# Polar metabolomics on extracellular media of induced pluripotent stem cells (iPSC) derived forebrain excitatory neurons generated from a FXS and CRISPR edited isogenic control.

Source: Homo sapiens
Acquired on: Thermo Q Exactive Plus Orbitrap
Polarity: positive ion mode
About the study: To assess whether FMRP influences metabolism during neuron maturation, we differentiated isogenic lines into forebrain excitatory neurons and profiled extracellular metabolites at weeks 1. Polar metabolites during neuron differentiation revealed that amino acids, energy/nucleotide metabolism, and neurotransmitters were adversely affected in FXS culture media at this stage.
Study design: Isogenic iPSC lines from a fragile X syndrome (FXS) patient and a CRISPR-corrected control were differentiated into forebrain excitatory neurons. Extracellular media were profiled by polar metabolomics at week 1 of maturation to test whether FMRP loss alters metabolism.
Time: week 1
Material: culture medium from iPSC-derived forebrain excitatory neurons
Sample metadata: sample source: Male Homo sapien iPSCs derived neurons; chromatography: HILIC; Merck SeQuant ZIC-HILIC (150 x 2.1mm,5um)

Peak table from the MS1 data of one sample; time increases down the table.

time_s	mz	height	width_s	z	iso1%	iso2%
730	261.946	2.4e4	54	-	-	-
730	196.133	2.4e4	19	-	-	-
730	120.056	2.0e4	39	-	-	-
731	217.950	7.4e4	77	-	-	-
731	143.048	5.0e4	140	-	-	-
731	268.893	3.4e4	67	-	-	-
731	211.952	2.8e4	55	-	-	-
731	137.107	2.5e4	32	-	-	-
731	232.169	2.3e4	15	-	-	-
731	187.945	2.2e4	22	-	-	-
731	118.069	2.0e4	12	-	-	-
733	195.974	8.2e4	77	-	-	-
733	116.002	4.4e4	84	-	-	-
733	234.918	4.0e4	74	-	-	-
733	105.074	2.4e4	46	-	-	-
733	195.138	2.2e4	26	-	-	-
733	221.023	2.2e4	25	-	-	-
733	74.076	1.9e4	6	-	-	-
734	417.376	3.2e4	137	-	-	-
734	172.146	2.4e4	36	-	-	-
734	212.164	2.3e4	6	-	-	-
734	179.093	2.2e4	15	-	-	-
734	146.154	1.9e4	15	-	-	-
734	113.060	1.8e4	16	-	-	-
736	115.123	2.1e5	138	-	-	-
736	122.006	1.2e5	80	-	-	-
736	197.008	9.9e4	76	-	-	-
736	181.031	6.6e4	81	-	-	-
736	105.070	3.0e4	99	-	-	-
736	373.322	2.3e4	30	-	-	-
736	146.060	2.3e4	7	-	-	-
736	340.268	2.0e4	13	-	-	-
736	139.098	1.9e4	17	-	-	-
736	182.032	1.8e4	13	-	-	-
736	83.050	1.8e4	9	-	-	-
737	202.922	1.3e5	71	-	-	-
737	120.972	8.9e4	77	-	-	-
737	162.929	8.7e4	74	-	-	-
737	212.105	3.8e4	7	-	-	-
737	180.138	2.5e4	44	-	-	-
737	244.934	1.8e4	16	-	-	-
739	226.936	5.6e4	55	-	-	-
739	168.102	3.0e4	16	-	-	-
739	212.986	2.8e4	41	-	-	-
739	215.094	2.5e4	9	-	-	-
739	74.102	2.3e4	26	-	-	-
739	81.070	2.2e4	25	-	-	-
739	160.116	2.2e4	15	-	-	-
739	167.093	1.9e4	33	-	-	-
739	198.124	1.7e4	13	-	-	-
740	118.082	7.5e4	51	-	-	-
740	144.927	6.4e4	76	-	-	-
740	236.897	3.7e4	28	-	-	-
740	275.091	3.2e4	71	-	-	-
740	183.169	2.7e4	22	-	-	-
741	171.959	4.9e4	76	-	-	-
741	118.123	3.9e4	70	-	-	-
741	227.102	2.4e4	7	-	-	-
741	238.144	2.3e4	57	-	-	-
743	121.084	3.7e4	122	-	-	-
743	187.108	2.5e4	13	-	-	-
744	199.015	3.5e4	74	-	-	-
744	188.942	2.7e4	13	-	-	-
744	74.076	2.2e4	12	-	-	-
746	212.033	3.3e4	71	-	-	-
746	158.137	2.8e4	49	-	-	-
746	160.097	2.6e4	14	-	-	-
746	84.056	2.2e4	58	-	-	-
747	74.103	5.2e4	14	-	-	-
747	118.099	3.4e4	14	-	-	-
747	118.073	2.3e4	28	-	-	-
749	150.027	3.6e4	183	-	-	-
749	429.278	3.2e4	61	-	-	-
750	205.086	3.7e4	29	-	-	-
752	216.123	5.0e4	29	-	-	-
752	197.129	4.2e4	82	-	-	-
752	107.071	2.3e4	9	-	-	-
753	265.045	3.9e4	35	-	-	-
753	331.016	3.2e4	9	-	-	-
753	241.180	2.9e4	106	-	-	-
753	134.081	2.8e4	39	-	-	-
753	179.118	2.8e4	14	-	-	-
753	204.066	2.8e4	12	-	-	-
755	104.071	3.7e5	17	-	-	-
755	198.112	1.8e5	26	-	-	-
755	273.142	1.1e5	17	-	-	-
755	291.640	2.4e4	19	-	-	-
755	74.117	2.3e4	28	-	-	-
755	119.093	2.1e4	20	-	-	-
756	215.139	2.1e5	19	-	-	-
756	266.079	6.5e4	32	-	-	-
756	252.157	5.2e4	25	-	-	-
756	283.043	4.2e4	36	-	-	-
756	126.103	2.9e4	25	-	-	-
757	145.986	9.1e4	107	-	-	-
757	192.106	4.9e4	20	-	-	-
757	216.066	3.5e4	38	-	-	-
757	324.217	3.1e4	59	-	-	-
757	159.100	2.5e4	10	-	-	-
759	70.066	3.1e5	105	1	10	-
